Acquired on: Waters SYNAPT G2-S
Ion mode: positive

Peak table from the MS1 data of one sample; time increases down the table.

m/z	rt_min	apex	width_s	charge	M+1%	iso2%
355.283	8.71	6.3e2	3	-	-	-
280.119	8.80	6.3e2	10	-	-	-
768.121	8.89	9.4e2	6	-	-	-
337.268	8.98	1.8e3	5	-	-	-
315.286	8.98	8.1e2	4	-	-	-
212.225	8.98	2.1e3	5	-	-	-
353.241	8.99	6.2e2	3	-	-	-
502.181	9.02	6.1e2	5	-	-	-
1002.310	9.04	1.0e3	7	-	-	-
399.236	9.05	5.7e2	2	-	-	-
395.259	9.06	7.0e2	7	-	-	-
501.678	9.07	1.4e3	10	-	-	-
337.266	9.07	9.5e2	2	-	-	-
337.269	9.08	1.1e3	7	-	-	-
509.676	9.18	3.4e3	12	1	25	-
508.017	9.18	6.5e2	12	-	-	-
768.122	9.18	9.1e2	16	-	-	-
1018.301	9.19	2.0e3	11	1	45	-
409.271	9.19	7.0e2	8	-	-	-
543.693	9.20	6.5e2	7	-	-	-
1019.303	9.21	7.8e2	9	1	70	-
428.055	9.22	1.4e3	14	-	-	-
1019.311	9.23	7.8e2	1	-	-	-
510.177	9.24	1.7e3	6	-	-	-
510.673	9.25	5.6e2	4	-	-	-
511.335	9.26	6.2e2	10	-	-	-
409.271	9.28	6.0e2	10	-	-	-
1019.293	9.33	5.6e2	2	-	-	-
385.258	9.35	6.3e2	39	-	-	-
337.263	9.40	8.3e2	4	-	-	-
1020.309	9.43	1.0e3	4	-	-	-
768.124	9.43	7.5e2	6	-	-	-
337.268	9.44	5.9e2	4	-	-	-
501.678	9.44	6.1e2	3	-	-	-
280.119	9.45	7.2e2	25	-	-	-
140.025	9.46	5.9e2	12	-	-	-
1020.318	9.47	8.4e2	2	-	-	-
510.678	9.49	6.5e2	3	-	-	-
509.674	9.51	1.3e3	9	-	-	-
475.664	9.52	1.4e3	5	2	53	-
